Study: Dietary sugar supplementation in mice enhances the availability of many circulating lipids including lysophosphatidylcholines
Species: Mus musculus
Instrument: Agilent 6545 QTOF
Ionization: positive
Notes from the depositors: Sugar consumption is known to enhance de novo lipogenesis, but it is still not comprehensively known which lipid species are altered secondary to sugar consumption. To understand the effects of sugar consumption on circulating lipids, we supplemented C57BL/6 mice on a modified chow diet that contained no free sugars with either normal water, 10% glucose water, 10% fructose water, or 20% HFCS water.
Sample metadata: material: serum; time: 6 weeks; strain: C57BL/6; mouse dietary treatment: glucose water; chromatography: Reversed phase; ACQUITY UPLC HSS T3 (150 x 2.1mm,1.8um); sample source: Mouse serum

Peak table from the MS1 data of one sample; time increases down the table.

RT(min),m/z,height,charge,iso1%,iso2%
24.16,647.6,6.6e2,1,62,-
24.16,515.4,5.2e2,-,-,-
24.16,885.8,3.7e2,-,-,-
24.16,672.4,3.4e2,-,-,-
24.16,980.8,3.3e2,-,-,-
24.17,1342.1,1.2e3,1,89,-
24.17,733.6,9.5e2,-,-,-
24.17,711.5,1.1e3,1,49,-
24.17,284.3,3.7e2,-,-,-
24.18,1371.2,4.6e2,-,-,-
24.18,438.4,3.1e2,-,-,-
24.19,151.1,1.3e3,-,-,-
24.19,1573.4,6.1e2,1,111,-
24.20,932.8,5.5e2,-,-,-
24.20,748.5,4.2e2,-,-,-
24.20,395.4,3.3e2,-,-,-
24.20,936.6,3.3e2,-,-,-
24.21,271.2,1.1e3,-,-,-
24.21,760.7,9.1e2,-,-,-
24.21,834.8,7.2e2,1,62,-
24.21,208.2,4.5e2,-,-,-
24.21,299.3,1.2e3,-,-,-
24.21,303.2,5.8e2,-,-,-
24.21,731.6,5.8e2,-,-,-
24.21,275.3,5.3e2,-,-,-
24.21,746.7,4.2e2,-,-,-
24.22,812.7,1.7e3,1,57,27
24.22,159.1,1.7e3,-,-,-
24.22,285.3,1.4e3,1,31,-
24.22,255.2,1.1e3,-,-,-
24.22,241.2,6.6e2,-,-,-
24.22,844.7,6.0e2,-,-,-
24.22,1363.2,5.3e2,1,120,-
24.23,187.1,1.6e3,-,-,-
24.23,150.1,1.3e3,-,-,-
24.23,173.1,9.2e2,-,-,-
24.23,327.3,8.0e2,-,-,-
24.24,860.8,7.3e2,1,84,-
24.24,301.3,5.1e2,-,-,-
24.24,761.7,5.1e2,-,-,-
24.24,792.6,3.5e2,-,-,-
24.25,180.2,6.4e2,-,-,-
24.25,1044.9,6.0e2,-,-,-
24.25,732.7,4.2e2,-,-,-
24.26,774.7,4.1e2,-,-,-
24.26,195.1,3.1e2,-,-,-
24.28,922.9,1.2e3,1,72,-
24.28,960.9,8.1e2,1,62,-
24.28,702.6,5.1e2,-,-,-
24.28,1003.9,2.8e2,-,-,-
24.29,886.8,5.4e2,-,-,-
24.29,1647.4,4.3e2,1,123,-
24.29,605.6,4.2e2,-,-,-
24.29,746.7,3.1e2,-,-,-
24.30,1014.9,1.4e3,1,68,-
24.30,956.9,9.3e2,1,87,-
24.30,936.9,5.2e2,-,-,-
24.31,936.8,1.5e3,1,64,26
24.31,933.9,5.9e2,1,71,-
24.31,1027.9,3.0e2,-,-,-
24.31,283.3,9.1e2,-,-,-
24.31,744.5,4.1e2,-,-,-
24.32,1002.9,1.1e3,-,-,-
24.32,678.6,9.1e2,-,-,-
24.32,883.8,9.0e2,1,64,-
24.32,935.8,7.1e2,-,-,-
24.32,980.9,6.8e2,1,68,-
24.32,1006.9,5.6e2,1,68,-
24.32,712.6,4.9e2,-,-,-
24.32,1016.9,4.3e2,-,-,-
24.32,526.4,2.6e2,-,-,-
24.33,1026.9,4.6e2,-,-,-
24.34,381.4,6.3e2,-,-,-
24.34,1145.0,4.2e2,-,-,-
24.34,731.6,4.1e2,-,-,-
24.35,721.6,1.6e3,1,34,-
24.35,747.6,7.7e2,1,60,-
24.35,438.4,2.9e2,-,-,-
24.36,678.6,1.2e3,1,56,-
24.36,478.4,3.1e2,-,-,-
24.36,719.6,4.2e2,-,-,-
24.36,765.6,3.8e2,-,-,-
24.37,672.4,6.5e2,-,-,-
24.37,515.4,6.3e2,-,-,-
24.37,688.6,5.7e2,1,47,-
24.38,256.3,1.1e3,-,-,-
24.38,810.6,2.6e2,-,-,-
24.39,1294.1,1.7e3,1,98,-
24.39,687.6,1.1e3,1,59,24
24.39,918.8,6.8e2,1,86,-
24.39,1359.2,5.6e2,-,-,-
24.39,893.8,5.0e2,-,-,-
24.39,944.9,3.0e2,-,-,-
24.40,301.3,3.5e2,-,-,-
24.41,287.3,1.4e3,-,-,-
24.41,163.1,1.4e3,-,-,-
24.41,912.8,5.1e2,-,-,-
24.42,283.3,1.1e3,-,-,-
24.42,231.2,6.4e2,-,-,-
24.43,150.1,1.1e3,-,-,-
